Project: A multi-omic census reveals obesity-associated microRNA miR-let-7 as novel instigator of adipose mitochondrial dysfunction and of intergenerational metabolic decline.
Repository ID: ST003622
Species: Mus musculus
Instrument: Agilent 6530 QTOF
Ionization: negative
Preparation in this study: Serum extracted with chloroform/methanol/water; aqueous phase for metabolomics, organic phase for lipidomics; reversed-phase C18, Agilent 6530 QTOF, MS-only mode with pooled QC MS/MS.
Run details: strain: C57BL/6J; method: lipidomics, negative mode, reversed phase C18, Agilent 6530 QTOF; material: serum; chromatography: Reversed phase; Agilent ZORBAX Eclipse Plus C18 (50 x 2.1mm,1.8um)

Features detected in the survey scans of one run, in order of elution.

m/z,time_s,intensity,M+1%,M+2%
538.028,683,1.1e3,-,-
487.308,684,1.5e3,-,-
113.074,684,2.3e3,-,-
732.991,684,1.2e3,-,-
171.138,684,1.2e3,-,-
384.178,685,1.1e3,-,-
225.031,685,1.7e3,-,-
997.007,685,1.1e3,-,-
198.039,685,1.1e3,-,-
341.116,686,1.9e3,-,-
340.128,686,1.5e3,-,-
848.980,686,1.3e3,-,-
396.990,686,1.2e3,-,-
217.126,686,2.3e3,-,-
101.005,686,2.1e3,-,-
101.020,686,1.8e3,-,-
226.000,686,1.5e3,-,-
195.088,687,1.2e3,-,-
155.008,687,2.9e3,-,-
387.200,687,2.6e3,-,-
282.979,687,1.7e3,-,-
297.155,687,1.1e3,-,-
151.002,687,1.1e3,-,-
301.012,688,1.5e3,-,-
202.033,688,1.4e3,-,-
294.184,688,1.4e3,-,-
814.992,688,1.1e3,-,-
297.084,688,1.3e3,-,-
733.000,688,1.2e3,-,-
363.144,688,1.1e3,-,-
341.113,689,2.5e3,-,-
181.073,689,1.5e3,-,-
415.309,689,1.3e3,-,-
203.107,689,1.3e3,-,-
483.141,689,1.1e3,-,-
990.980,689,1.1e3,-,-
299.147,689,1.6e3,-,-
859.015,689,1.2e3,-,-
423.138,690,1.5e3,-,-
454.121,690,1.1e3,-,-
642.997,690,2.1e3,-,-
531.005,690,1.9e3,-,-
171.102,690,1.1e3,-,-
285.027,690,1.1e3,-,-
225.027,691,1.8e3,-,-
529.020,691,1.6e3,-,-
895.009,691,1.2e3,-,-
375.182,691,1.6e3,-,-
239.002,692,1.6e3,-,-
465.018,692,1.3e3,-,-
367.360,692,1.3e3,-,-
367.019,692,1.2e3,-,-
389.293,692,1.8e3,-,-
792.860,692,1.5e3,-,-
233.033,692,1.3e3,-,-
284.272,692,1.3e3,-,-
1062.007,692,1.1e3,-,-
529.013,693,1.6e3,-,-
1080.974,693,1.3e3,-,-
381.229,693,1.2e3,-,-
769.001,693,1.1e3,-,-
581.034,693,1.6e3,-,-
102.937,693,1.4e3,-,-
138.024,693,1.3e3,-,-
373.208,693,1.2e3,-,-
221.003,694,1.7e3,-,-
604.999,694,1.6e3,-,-
472.012,694,1.5e3,-,-
308.006,694,1.4e3,-,-
155.004,694,2.7e3,-,-
551.220,694,1.4e3,-,-
159.080,695,2.5e3,-,-
217.127,695,2.2e3,-,-
198.978,695,2.2e3,-,-
241.093,695,1.3e3,-,-
489.290,695,1.3e3,-,-
271.096,695,1.2e3,-,-
142.119,696,1.3e3,-,-
269.247,696,1.2e3,-,-
382.137,696,1.2e3,-,-
270.093,696,1.2e3,-,-
225.028,696,1.9e3,-,-
469.205,696,1.8e3,-,-
529.022,696,1.7e3,-,-
717.035,696,1.4e3,-,-
813.015,696,1.4e3,-,-
403.120,696,1.2e3,-,-
463.184,696,1.2e3,-,-
650.994,696,1.1e3,-,-
921.024,696,1.1e3,-,-
151.001,696,1.1e3,-,-
269.251,697,1.3e3,-,-
271.087,697,1.1e3,-,-
531.010,698,1.8e3,-,-
299.194,698,1.1e3,-,-
487.308,698,1.6e3,-,-
379.094,698,1.1e3,-,-
449.008,699,1.8e3,-,-
359.187,699,1.0e3,-,-
865.022,699,1.4e3,-,-
203.033,700,1.8e3,-,-
499.036,700,1.6e3,-,-
299.146,700,1.5e3,-,-
381.162,700,1.3e3,-,-
569.006,700,1.1e3,-,-
181.072,700,1.1e3,-,-
146.975,700,1.2e3,-,-
732.995,700,1.2e3,-,-
1030.997,700,1.2e3,-,-
937.000,700,1.1e3,-,-
520.971,701,2.2e3,-,-
469.205,701,1.9e3,-,-
745.014,701,1.2e3,-,-
294.183,701,1.1e3,-,-
523.007,701,1.7e3,-,-
151.005,701,1.4e3,-,-
195.089,701,1.2e3,-,-
447.021,702,2.4e3,-,-
813.012,703,1.5e3,-,-
745.029,703,1.3e3,-,-
554.015,703,1.3e3,-,-
212.101,703,1.3e3,-,-
226.000,704,1.8e3,-,-
529.017,704,1.6e3,-,-
635.034,704,1.5e3,-,-
390.003,704,2.5e3,-,-
174.005,704,1.5e3,-,-
1043.035,704,1.2e3,-,-
219.007,704,1.1e3,-,-
339.203,704,1.1e3,-,-
102.935,705,1.1e3,-,-
101.001,705,2.1e3,-,-
311.170,705,1.7e3,-,-
101.022,705,1.7e3,-,-
221.001,705,1.6e3,-,-
219.010,705,1.4e3,-,-
297.088,706,1.4e3,-,-
636.015,706,1.3e3,-,-
385.004,706,1.1e3,-,-
308.006,706,1.4e3,-,-
225.025,707,1.9e3,-,-
239.001,707,1.4e3,-,-
373.203,707,1.3e3,-,-
650.996,707,1.3e3,-,-
381.170,707,1.2e3,-,-
383.020,707,1.1e3,-,-
1647.970,707,1.1e3,-,-
449.019,707,1.7e3,-,-
151.002,707,1.4e3,-,-
361.124,707,1.1e3,-,-
958.973,708,1.2e3,-,-
990.980,708,1.2e3,-,-
704.009,708,1.2e3,-,-
538.029,708,1.1e3,-,-
192.961,708,1.1e3,-,-
225.998,709,1.6e3,-,-
745.017,709,1.1e3,-,-
156.030,709,1.1e3,-,-
198.043,709,1.1e3,-,-
687.004,709,1.6e3,-,-
522.999,710,1.5e3,-,-
139.009,710,1.2e3,-,-
403.124,710,1.1e3,-,-
221.005,710,1.5e3,-,-
693.013,711,1.3e3,-,-
769.008,711,1.2e3,-,-
454.120,711,1.1e3,-,-
217.126,712,2.2e3,-,-
732.995,712,1.3e3,-,-
352.214,712,1.2e3,-,-
620.028,712,1.1e3,-,-
356.969,712,1.6e3,-,-
423.133,712,1.6e3,-,-
611.014,712,1.6e3,-,-
551.223,712,1.6e3,-,-
633.227,712,1.3e3,-,-
337.231,712,1.1e3,-,-
101.044,712,1.1e3,-,-
335.037,713,2.9e3,-,-
179.061,713,1.7e3,-,-
921.026,713,1.1e3,-,-
676.989,713,1.1e3,-,-
159.080,713,2.5e3,-,-
469.207,713,1.9e3,-,-
493.025,713,1.1e3,-,-
627.217,713,1.1e3,-,-
663.031,714,1.9e3,-,-
605.004,714,1.6e3,-,-
657.020,714,1.1e3,-,-
146.973,714,1.5e3,-,-
219.012,714,1.2e3,-,-
469.279,714,1.2e3,-,-
283.039,715,2.8e3,-,-
471.035,715,1.9e3,-,-
1043.039,715,1.5e3,-,-
958.977,715,1.1e3,-,-
529.013,715,1.5e3,-,-
403.118,715,1.1e3,-,-
745.026,716,1.6e3,-,-
724.998,716,1.6e3,-,-
101.020,716,1.6e3,-,-
693.019,716,1.4e3,-,-
827.015,716,1.4e3,-,-
274.965,716,1.2e3,-,-
895.008,716,1.2e3,-,-
271.090,716,1.1e3,-,-
241.099,716,1.1e3,-,-
821.013,716,1.2e3,-,-
239.001,717,1.7e3,-,-
482.154,717,1.3e3,-,-
282.979,718,1.9e3,-,-
465.023,718,1.1e3,-,-
155.031,718,1.7e3,-,-
529.019,718,1.4e3,-,-
270.095,718,1.3e3,-,-
113.074,719,2.6e3,-,-
687.010,719,1.8e3,-,-
325.186,719,1.5e3,-,-
629.021,719,1.4e3,-,-
467.005,719,1.1e3,-,-
867.010,719,2.1e3,-,-
611.020,719,1.4e3,-,-
202.034,719,1.3e3,-,-
733.001,719,1.2e3,-,-
299.144,720,1.4e3,-,-
799.028,720,1.2e3,-,-
233.033,720,1.1e3,-,-
447.034,721,2.6e3,-,-
438.972,721,2.2e3,-,-
225.026,721,2.0e3,-,-
529.013,721,1.9e3,-,-
605.007,721,1.8e3,-,-
930.984,721,1.2e3,-,-
909.001,721,1.1e3,-,-
341.109,721,1.8e3,-,-
449.013,721,1.8e3,-,-
179.064,721,1.3e3,-,-
469.268,721,1.3e3,-,-
551.217,722,1.6e3,-,-
538.025,722,1.1e3,-,-
181.071,722,1.1e3,-,-
401.140,722,1.1e3,-,-
170.012,722,1.1e3,-,-
217.123,722,2.1e3,-,-
487.308,722,1.5e3,-,-
359.189,722,1.1e3,-,-
724.999,723,1.9e3,-,-
340.124,723,1.4e3,-,-
469.205,723,2.1e3,-,-
337.234,723,1.3e3,-,-
382.134,723,1.2e3,-,-
142.118,723,1.2e3,-,-
195.090,723,1.2e3,-,-
569.001,723,1.1e3,-,-
627.210,723,1.1e3,-,-
745.020,724,1.4e3,-,-
373.202,724,1.1e3,-,-
340.131,724,1.1e3,-,-
276.998,724,2.5e3,-,-
353.211,724,1.4e3,-,-
212.103,724,1.1e3,-,-
423.125,725,1.3e3,-,-
403.124,725,1.1e3,-,-
702.032,725,1.1e3,-,-
303.008,725,1.1e3,-,-
239.004,725,1.3e3,-,-
382.140,725,1.1e3,-,-
635.036,726,1.6e3,-,-
240.101,726,2.2e3,-,-
309.177,726,2.0e3,-,-
221.003,726,1.8e3,-,-
297.087,726,1.6e3,-,-
134.050,726,1.5e3,-,-
423.133,726,1.4e3,-,-
301.011,726,1.4e3,-,-
469.284,726,1.4e3,-,-
212.100,726,1.1e3,-,-
613.014,727,1.6e3,-,-
219.010,727,1.4e3,-,-
827.015,727,1.2e3,-,-
642.997,727,2.0e3,-,-
693.006,727,1.5e3,-,-
848.987,727,1.5e3,-,-
389.291,727,1.3e3,-,-
102.936,727,1.1e3,-,-
695.011,728,2.0e3,-,-
101.021,728,1.8e3,-,-
531.008,728,1.6e3,-,-
693.015,728,1.5e3,-,-
139.011,728,1.3e3,-,-
718.020,728,1.3e3,-,-
725.003,728,1.5e3,-,-
732.988,728,1.2e3,-,-
1031.007,728,1.1e3,-,-
1012.993,728,1.1e3,-,-
359.000,729,2.1e3,-,-
529.018,729,1.9e3,-,-
401.135,729,1.3e3,-,-
486.996,729,1.2e3,-,-
363.252,729,1.1e3,-,-
554.019,729,1.4e3,-,-
203.106,729,1.2e3,-,-
895.013,730,1.2e3,-,-
850.999,730,1.1e3,-,-
217.126,731,2.1e3,-,-
1012.980,731,1.1e3,-,-
101.002,731,2.8e3,-,-
865.026,731,1.5e3,-,-
937.001,731,1.4e3,-,-
202.035,731,1.2e3,-,-
627.218,731,1.1e3,-,-
1032.988,731,1.1e3,-,-
241.097,732,1.3e3,-,-
687.010,732,1.4e3,-,-
733.000,732,1.2e3,-,-
397.226,732,1.1e3,-,-
198.049,732,1.1e3,-,-
241.092,732,1.1e3,-,-
799.033,733,1.1e3,-,-
308.003,733,1.6e3,-,-
622.007,733,1.2e3,-,-
271.090,734,1.6e3,-,-
421.157,734,1.2e3,-,-
921.033,734,1.1e3,-,-
309.180,734,1.8e3,-,-
389.292,735,1.8e3,-,-
930.986,735,1.2e3,-,-
225.997,735,1.8e3,-,-
745.024,735,1.4e3,-,-
775.010,735,1.3e3,-,-
373.205,735,1.1e3,-,-
303.004,736,1.3e3,-,-
896.994,736,1.1e3,-,-
478.993,736,1.4e3,-,-
192.961,736,1.2e3,-,-
161.049,736,1.1e3,-,-
1176.970,736,1.0e3,-,-
441.000,737,2.1e3,-,-
212.104,737,1.4e3,-,-
422.998,737,1.4e3,-,-
195.087,737,1.1e3,-,-
155.083,737,1.1e3,-,-
769.000,737,1.4e3,-,-
138.024,737,1.1e3,-,-
155.032,738,1.7e3,-,-
381.167,738,1.2e3,-,-
203.103,738,1.1e3,-,-
456.024,738,1.1e3,-,-
227.204,738,1.4e3,-,-
382.136,738,1.4e3,-,-
179.061,738,1.3e3,-,-
340.127,738,1.2e3,-,-
383.016,738,1.2e3,-,-
1031.005,738,1.1e3,-,-
889.000,739,1.1e3,-,-
102.936,739,1.1e3,-,-
1037.021,739,2.3e3,-,-
367.028,739,1.3e3,-,-
560.994,739,1.5e3,-,-
240.985,741,1.7e3,-,-
309.175,741,1.6e3,-,-
449.019,741,1.5e3,-,-
464.135,741,1.4e3,-,-
353.211,741,1.4e3,-,-
239.002,741,1.4e3,-,-
423.131,741,1.3e3,-,-
219.012,741,1.2e3,-,-
1061.000,741,1.1e3,-,-
465.018,741,1.5e3,-,-
423.125,741,1.4e3,-,-
1012.988,741,1.1e3,-,-
170.014,741,1.1e3,-,-
793.018,741,1.1e3,-,-
448.037,742,1.2e3,-,-
483.136,742,1.1e3,-,-
138.022,742,1.1e3,-,-
197.966,742,1.6e3,-,-
212.102,742,1.4e3,-,-
142.120,742,1.3e3,-,-
271.089,743,1.4e3,-,-
171.101,743,1.1e3,-,-
241.097,743,1.5e3,-,-
253.035,744,2.3e3,-,-
909.008,744,1.1e3,-,-
808.980,744,1.1e3,-,-
529.006,744,2.0e3,-,-
341.112,744,2.0e3,-,-
627.218,744,1.1e3,-,-
594.983,744,1.1e3,-,-
297.083,744,1.1e3,-,-
299.146,745,1.4e3,-,-
203.106,745,1.1e3,-,-
155.008,745,2.8e3,-,-
274.966,745,1.2e3,-,-
962.037,745,1.1e3,-,-
292.039,745,1.1e3,-,-
551.216,746,1.9e3,-,-
531.008,746,1.6e3,-,-
139.007,746,1.3e3,-,-
531.013,746,1.4e3,-,-
